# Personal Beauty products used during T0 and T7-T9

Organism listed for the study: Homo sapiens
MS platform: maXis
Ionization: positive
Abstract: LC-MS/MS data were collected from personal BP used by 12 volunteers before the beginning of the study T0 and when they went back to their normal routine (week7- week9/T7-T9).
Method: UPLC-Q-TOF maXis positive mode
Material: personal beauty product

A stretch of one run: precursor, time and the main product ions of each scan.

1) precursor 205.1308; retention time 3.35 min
M/Z, Height
196.126, 21
192.111, 9
191.841, 9
191.167, 11
191.052, 7
190.920, 5
190.865, 16
190.105, 27
187.004, 25
184.160, 21
182.099, 18
181.104, 100
178.122, 48
175.073, 15
172.097, 29
164.057, 19
163.090, 28
147.046, 17
140.994, 21
127.114, 20
104.907, 17

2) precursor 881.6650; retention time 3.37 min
M/Z, Height
752.774, 8
741.287, 8
739.556, 7
736.544, 10
611.408, 12
597.451, 10
596.445, 27
595.437, 47
571.061, 8
506.917, 8
454.971, 9
449.816, 10
447.161, 8
311.212, 7
310.216, 24
309.283, 10
309.214, 100
251.209, 8
206.152, 28
200.059, 9
184.166, 13
101.060, 10

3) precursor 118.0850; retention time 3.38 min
M/Z, Height
118.087, 100
109.295, 8
107.518, 19

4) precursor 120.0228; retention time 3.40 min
M/Z, Height
120.024, 100
104.936, 11
103.052, 4
103.014, 21
102.013, 40
97.010, 10
84.958, 13

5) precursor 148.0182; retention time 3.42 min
M/Z, Height
148.019, 78
132.057, 25
130.987, 6
130.009, 100
103.052, 14
102.009, 27
99.874, 7
88.979, 19
86.023, 29

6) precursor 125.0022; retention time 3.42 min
M/Z, Height
125.002, 100
114.022, 39
106.991, 78
97.006, 22
93.019, 30
81.014, 36
79.000, 37

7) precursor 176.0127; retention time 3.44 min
M/Z, Height
176.015, 56
159.006, 13
158.037, 14
158.003, 100
156.972, 18
155.077, 14
153.955, 13
147.010, 10
136.145, 13
130.004, 11
125.002, 55
116.976, 23
108.998, 11
107.013, 11
106.993, 22
99.121, 8

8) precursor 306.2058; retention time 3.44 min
M/Z, Height
306.205, 81
304.189, 30
304.141, 26
303.150, 19
300.983, 26
299.200, 19
297.174, 24
293.229, 34
267.257, 24
266.959, 19
259.098, 38
238.074, 22
224.057, 28
219.086, 34
211.204, 35
206.124, 29
205.064, 39
185.171, 23
184.170, 100
127.109, 35
126.050, 70
95.089, 41

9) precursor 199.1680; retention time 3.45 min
M/Z, Height
199.166, 73
197.118, 61
193.057, 54
189.108, 65
188.104, 100
183.169, 46
176.972, 51
176.010, 42
174.983, 47
172.069, 54
159.972, 46
158.958, 51
158.001, 57
156.972, 48
154.047, 66
128.950, 44
113.969, 46
113.092, 43
111.113, 71
108.027, 52
105.090, 49
95.087, 74

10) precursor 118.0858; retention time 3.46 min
M/Z, Height
118.086, 100
115.932, 34

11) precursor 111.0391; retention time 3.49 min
M/Z, Height
99.013, 100
97.026, 23
96.012, 33
94.065, 19
90.950, 9
88.020, 42
87.006, 72
81.937, 17
79.017, 26
77.999, 25

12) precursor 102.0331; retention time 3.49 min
M/Z, Height
97.028, 79
89.017, 16
88.961, 6
88.022, 100
83.118, 9
79.015, 32

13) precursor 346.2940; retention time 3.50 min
M/Z, Height
307.112, 27
305.098, 29
302.016, 70
282.053, 19
219.092, 21
200.174, 15
199.168, 100
164.082, 30
161.983, 26
134.836, 32
132.105, 7
113.096, 44

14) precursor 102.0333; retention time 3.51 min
M/Z, Height
98.057, 5
97.118, 5
97.030, 59
88.024, 100
87.992, 14
79.019, 36
75.010, 16

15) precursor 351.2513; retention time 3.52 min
M/Z, Height
349.238, 71
331.209, 74
327.166, 85
321.210, 56
314.881, 69
304.189, 18
300.949, 76
299.221, 61
294.119, 76
293.168, 47
289.125, 68
273.137, 57
264.121, 85
245.148, 92
223.070, 64
210.036, 75
184.007, 36
166.031, 54
125.034, 100
101.056, 36

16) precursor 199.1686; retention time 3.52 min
M/Z, Height
199.170, 100
183.145, 7
182.049, 22
177.977, 38
176.972, 24
174.984, 29
172.014, 27
159.011, 32
158.958, 23
158.005, 24
146.965, 33
140.070, 25
116.972, 22
115.983, 25
113.984, 3
106.988, 23
101.951, 29
97.886, 14
95.086, 31
78.883, 17

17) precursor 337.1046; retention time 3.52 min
M/Z, Height
337.106, 100
335.230, 31
335.190, 27
332.147, 21
331.202, 15
323.130, 17
320.911, 36
314.236, 42
312.087, 24
299.114, 27
295.173, 33
281.015, 23
258.028, 13
235.096, 20
229.081, 23
220.876, 25
219.056, 28
211.204, 34
203.090, 46
163.144, 33
137.135, 33
129.002, 49

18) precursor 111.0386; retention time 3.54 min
M/Z, Height
108.021, 33
100.012, 30
99.015, 92
97.026, 40
96.009, 30
90.944, 22
88.024, 100
87.004, 36

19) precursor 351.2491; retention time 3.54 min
M/Z, Height
351.247, 100
335.164, 22
333.079, 16
327.162, 18
316.138, 19
311.111, 14
309.944, 18
291.122, 22
290.024, 17
272.040, 9
269.120, 21
250.147, 18
220.052, 17
209.143, 30
121.972, 3
111.052, 25

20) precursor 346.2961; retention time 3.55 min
M/Z, Height
344.126, 11
343.135, 14
329.139, 11
327.087, 22
326.192, 19
320.191, 13
316.174, 8
299.141, 15
281.195, 19
271.149, 24
267.160, 12
244.948, 16
202.049, 12
200.179, 18
199.167, 100
199.042, 12
184.069, 16
164.077, 11
157.079, 24
155.962, 13
106.040, 29
82.942, 15

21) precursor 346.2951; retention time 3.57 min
M/Z, Height
341.237, 12
331.169, 18
319.214, 14
308.996, 11
306.238, 10
299.079, 11
280.216, 15
268.054, 13
262.927, 14
255.066, 14
243.153, 11
200.168, 13
199.169, 100
199.017, 13
198.986, 16
195.104, 14
183.990, 9
113.094, 16

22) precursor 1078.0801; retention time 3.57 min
M/Z, Height
986.685, 14
984.108, 11
934.727, 17
933.062, 17
842.816, 13
825.380, 12
786.001, 14
720.296, 12
719.186, 13
686.158, 12
647.945, 10
588.749, 14
560.967, 16
536.032, 11
532.003, 15
517.684, 19
398.061, 15
337.206, 20
298.825, 16
283.052, 22
158.085, 41
157.083, 100

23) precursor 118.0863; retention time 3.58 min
M/Z, Height
118.086, 100
100.453, 5

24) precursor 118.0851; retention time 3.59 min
M/Z, Height
118.085, 100
110.897, 8
102.044, 12
81.960, 6

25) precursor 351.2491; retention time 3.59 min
M/Z, Height
351.246, 100
339.271, 22
309.053, 36
303.184, 17
293.168, 35
293.038, 32
265.081, 38
262.160, 34
243.081, 29
239.130, 10
231.044, 38
191.057, 23

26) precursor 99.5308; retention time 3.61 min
M/Z, Height
98.004, 100
97.030, 66
87.003, 61
79.017, 47

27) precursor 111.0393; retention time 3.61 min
M/Z, Height
99.048, 15
99.015, 53
97.087, 20
96.008, 49
90.008, 51
88.022, 52
87.005, 100
81.895, 8

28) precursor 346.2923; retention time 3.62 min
M/Z, Height
327.896, 22
325.198, 25
311.146, 22
307.056, 22
296.106, 17
290.072, 27
276.157, 22
258.938, 10
254.958, 18
231.114, 17
215.128, 26
205.061, 24
200.175, 29
199.200, 31
199.166, 100
181.973, 23
167.075, 31
163.073, 25
148.942, 24
121.025, 21
90.978, 26
87.079, 17

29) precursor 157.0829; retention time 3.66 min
M/Z, Height
157.081, 100
139.109, 27
138.103, 21
135.055, 34
126.018, 10
125.001, 24
115.039, 12
106.992, 21

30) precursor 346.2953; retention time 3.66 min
M/Z, Height
327.683, 20
304.342, 6
302.029, 15
301.194, 20
300.074, 22
265.101, 19
261.851, 22
227.037, 17
200.971, 4
200.177, 16
199.166, 100
194.810, 26
113.098, 25
85.098, 21

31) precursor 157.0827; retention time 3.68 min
M/Z, Height
157.084, 100
147.051, 22
139.113, 50
134.059, 22
129.981, 16
121.097, 16
121.030, 24
118.844, 15
116.980, 27
106.990, 17
97.990, 11
95.083, 14

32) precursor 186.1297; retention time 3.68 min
M/Z, Height
186.133, 45
186.126, 37
181.130, 68
163.113, 39
150.978, 43
145.105, 46
143.993, 49
141.060, 46
127.092, 100
123.111, 45
121.030, 46
103.060, 76
97.098, 49
97.022, 40

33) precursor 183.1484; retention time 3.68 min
M/Z, Height
183.148, 79
181.127, 36
172.129, 24
171.977, 36
171.105, 13
160.073, 43
159.971, 93
156.144, 51
151.105, 41
143.965, 53
141.956, 100
130.965, 31
124.040, 47
123.163, 17
123.081, 39
115.970, 40
98.959, 36
97.970, 86
83.952, 5

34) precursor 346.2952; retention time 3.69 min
M/Z, Height
331.321, 26
329.200, 43
329.121, 44
322.036, 36
309.021, 50
281.215, 39
271.149, 30
271.096, 43
268.334, 48
261.105, 46
259.085, 34
250.883, 32
203.104, 44
200.172, 85
199.169, 100
191.057, 20
183.171, 23
168.917, 36
113.090, 33

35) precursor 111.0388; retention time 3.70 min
M/Z, Height
111.040, 17
107.021, 21
100.035, 23
99.012, 100
97.030, 21
96.979, 14
96.007, 38
88.024, 34
87.003, 42

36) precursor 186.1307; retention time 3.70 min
M/Z, Height
181.121, 59
169.089, 37
164.118, 15
163.114, 100
162.003, 20
153.007, 24
151.115, 32
144.964, 23
143.993, 26
123.119, 37
121.102, 30
81.073, 37

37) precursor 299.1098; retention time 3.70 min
M/Z, Height
299.105, 100
297.232, 14
292.882, 27
281.245, 32
277.086, 28
275.152, 38
267.264, 13
265.152, 18
265.130, 23
257.245, 32
250.996, 23
244.227, 24
239.134, 18
220.025, 9
217.086, 27
189.127, 60
156.969, 30
129.051, 43
96.053, 39
95.087, 35
89.060, 32

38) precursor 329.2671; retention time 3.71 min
M/Z, Height
327.223, 23
313.084, 26
310.921, 46
304.900, 33
289.163, 22
287.069, 24
286.285, 26
275.154, 26
269.054, 36
228.029, 21
217.080, 26
215.128, 35
207.033, 49
200.168, 59
199.166, 100
193.964, 32
167.072, 28
163.146, 29
157.079, 25
149.059, 21
140.117, 38
113.100, 29

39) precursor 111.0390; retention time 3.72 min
M/Z, Height
109.039, 59
100.119, 13
100.027, 88
99.015, 96
97.029, 61
96.008, 49
92.963, 29
88.936, 20
88.022, 100
87.004, 71
79.021, 96
78.964, 84

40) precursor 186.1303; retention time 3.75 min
M/Z, Height
186.132, 37
181.122, 35
177.088, 35
164.049, 49
163.115, 100
163.090, 35
162.885, 22
162.794, 32
151.107, 50
146.101, 33
126.032, 34
115.056, 23
99.061, 30
97.044, 47

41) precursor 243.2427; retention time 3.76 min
M/Z, Height
243.240, 83
227.157, 23
211.999, 42
209.156, 100
205.075, 45
203.209, 32
202.934, 9
201.188, 21
200.988, 34
198.916, 20
195.988, 26
195.855, 35
185.172, 53
184.167, 99
183.178, 60
182.083, 26
165.036, 43
156.994, 30
109.098, 20
99.127, 35

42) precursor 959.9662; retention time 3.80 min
M/Z, Height
959.957, 100
957.965, 18
941.747, 15
875.628, 19
866.797, 21
828.947, 18
773.090, 14
721.967, 22
701.153, 14
670.032, 15
662.755, 22
602.723, 19
587.096, 17
471.111, 14
458.132, 15
457.864, 14
452.118, 22
368.110, 18
325.026, 17
299.083, 22
297.075, 20
293.168, 25

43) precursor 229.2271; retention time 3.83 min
M/Z, Height
229.228, 83
214.155, 26
213.144, 26
211.207, 28
211.166, 28
201.173, 37
185.168, 27
184.168, 100
183.852, 14
168.053, 33
151.038, 55
150.136, 30
106.034, 35
105.033, 12
97.065, 23

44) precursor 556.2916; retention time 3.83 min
M/Z, Height
449.058, 8
434.032, 7
432.018, 8
428.019, 6
306.931, 7
305.921, 6
300.900, 7
291.068, 6
287.155, 10
279.225, 7
275.206, 7
272.137, 13
271.140, 25
270.213, 9
270.138, 100
269.090, 7
253.114, 7
247.928, 6
174.124, 6
128.116, 7
127.110, 18
103.082, 8

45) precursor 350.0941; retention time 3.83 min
M/Z, Height
346.360, 16
343.064, 26
333.201, 15
329.069, 17
327.077, 100
318.106, 24
309.125, 20
309.063, 31
291.051, 22
253.712, 18
238.120, 15
237.100, 36
221.094, 16
220.093, 21
219.093, 31
201.080, 38
185.076, 19
183.075, 20
164.956, 22
155.052, 17
127.110, 17
109.102, 18

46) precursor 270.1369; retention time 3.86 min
M/Z, Height
270.134, 25
254.108, 9
233.124, 11
229.219, 7
225.222, 10
214.804, 9
191.142, 8
181.226, 7
164.138, 8
163.134, 17
146.125, 20
145.167, 9
145.122, 100
144.031, 27
128.111, 18
127.111, 88
122.106, 11
117.090, 11
113.022, 9
109.100, 20
89.057, 9
81.027, 11

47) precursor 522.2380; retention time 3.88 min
M/Z, Height
289.269, 7
277.821, 9
275.096, 24
272.699, 6
272.125, 8
271.137, 33
270.185, 9
270.139, 100
269.922, 10
253.103, 13
229.225, 6
226.019, 7
166.171, 10
145.035, 11
144.031, 12
127.111, 21

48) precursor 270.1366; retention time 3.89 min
M/Z, Height
270.137, 22
253.174, 10
251.204, 6
219.112, 6
175.070, 4
164.151, 4
163.130, 10
149.131, 4
146.124, 6
145.122, 68
144.032, 15
128.117, 12
127.111, 100
113.045, 6
109.097, 7
103.078, 8
89.062, 6
81.071, 6

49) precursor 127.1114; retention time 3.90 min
M/Z, Height
127.108, 100
109.098, 28
108.992, 25
108.118, 30
106.873, 31

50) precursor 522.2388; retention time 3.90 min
M/Z, Height
477.323, 8
271.143, 20
270.190, 12
270.137, 100
268.200, 11
265.152, 9
253.114, 9
251.841, 11
243.156, 11
234.085, 8
212.132, 9
199.126, 10
177.106, 10
168.112, 8
148.986, 16
144.049, 10
133.088, 12
127.112, 8
124.079, 12
102.069, 12
89.056, 12
80.056, 10

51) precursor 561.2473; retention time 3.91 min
M/Z, Height
545.156, 10
543.162, 14
528.196, 7
527.196, 10
483.987, 7
451.031, 7
435.071, 14
433.024, 10
417.057, 8
328.076, 6
324.933, 9
313.057, 7
309.065, 9
308.960, 12
306.922, 8
292.174, 7
276.096, 19
275.092, 100
266.741, 6
167.000, 11
164.951, 8
148.988, 49

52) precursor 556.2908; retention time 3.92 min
M/Z, Height
451.056, 6
433.023, 14
432.018, 14
306.931, 8
291.068, 6
289.148, 6
286.157, 6
278.183, 5
272.134, 17
271.260, 6
271.144, 28
270.180, 9
270.136, 100
264.263, 7
262.781, 7
235.956, 6
208.175, 8
208.015, 5
198.935, 5
144.029, 5
133.094, 6
127.111, 9

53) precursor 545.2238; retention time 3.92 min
M/Z, Height
435.069, 7
308.959, 6
297.073, 10
277.967, 4
277.093, 9
276.096, 15
275.091, 100
219.094, 4
166.995, 5
150.985, 5
149.987, 7
148.987, 63

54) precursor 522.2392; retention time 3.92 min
M/Z, Height
459.268, 10
320.921, 10
275.098, 8
273.126, 17
272.755, 11
272.137, 11
271.191, 10
271.139, 35
270.178, 16
270.138, 100
253.107, 10
243.153, 10
221.144, 13
199.123, 13
168.107, 12
148.988, 14
144.029, 8
127.112, 6

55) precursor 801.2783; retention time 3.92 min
M/Z, Height
563.159, 5
550.170, 5
549.176, 20
545.163, 6
543.158, 6
529.168, 5
437.068, 7
435.071, 5
314.874, 4
310.960, 5
308.954, 4
298.073, 21
297.074, 100
290.952, 4
277.098, 7
276.961, 12
276.098, 5
275.092, 8
221.061, 4
184.970, 4
127.110, 6

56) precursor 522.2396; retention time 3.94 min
M/Z, Height
323.855, 24
276.094, 15
275.090, 12
273.715, 4
272.133, 13
271.135, 31
270.197, 6
270.135, 100
253.115, 13
229.219, 9
208.084, 15
177.107, 18
148.985, 11
144.144, 18
144.031, 15
127.111, 16
106.067, 13
89.060, 13

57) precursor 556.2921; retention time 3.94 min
M/Z, Height
451.042, 13
435.070, 9
435.014, 11
432.032, 9
308.968, 8
307.931, 9
307.213, 10
305.925, 13
275.097, 12
272.127, 15
271.144, 25
270.196, 10
270.138, 100
246.100, 9
238.163, 9
211.828, 8
203.081, 11
199.120, 10
171.139, 9
148.993, 9
133.089, 8
89.056, 19

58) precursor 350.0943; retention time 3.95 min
M/Z, Height
350.094, 21
347.091, 8
345.086, 29
343.039, 7
329.088, 25
328.083, 20
327.076, 100
311.065, 15
309.065, 27
308.703, 13
307.025, 10
299.048, 10
291.056, 10
277.123, 7
237.096, 23
219.087, 18
217.060, 9
201.076, 14
183.068, 26
179.067, 9
161.063, 15
127.112, 12

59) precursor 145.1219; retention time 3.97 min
M/Z, Height
145.125, 100
127.004, 26
121.967, 34
103.072, 26
98.106, 33
89.058, 32
83.052, 51

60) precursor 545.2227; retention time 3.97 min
M/Z, Height
435.063, 9
417.057, 8
327.079, 7
308.963, 5
297.072, 11
293.104, 4
277.087, 7
276.098, 19
275.149, 8
275.092, 100
182.962, 6
150.989, 8
149.991, 6
148.987, 50
125.141, 5

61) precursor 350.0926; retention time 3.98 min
M/Z, Height
346.105, 15
345.088, 42
343.048, 15
328.130, 20
328.080, 30
327.079, 100
318.085, 15
310.070, 15
309.188, 14
309.072, 66
292.062, 24
256.111, 14
237.100, 38
219.093, 32
201.182, 16
201.079, 66
200.973, 18
184.074, 20
183.065, 17
181.060, 15
127.116, 13
122.979, 15

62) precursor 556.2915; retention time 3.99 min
M/Z, Height
451.065, 10
433.012, 7
432.038, 6
397.236, 10
327.086, 8
323.923, 8
308.962, 8
306.945, 8
306.917, 11
305.913, 11
295.275, 10
290.946, 12
275.091, 10
272.134, 18
271.142, 35
270.300, 5
270.171, 9
270.136, 100
254.114, 9
177.109, 9
127.112, 9
89.060, 10

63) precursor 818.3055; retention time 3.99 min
M/Z, Height
567.134, 13
566.143, 10
565.138, 36
564.188, 7
551.179, 11
550.179, 13
549.178, 54
532.204, 8
530.180, 7
529.173, 7
437.065, 7
435.077, 8
315.075, 7
313.042, 7
308.958, 7
299.071, 9
298.076, 27
297.074, 100
277.096, 7
276.961, 21
275.087, 14
196.893, 9
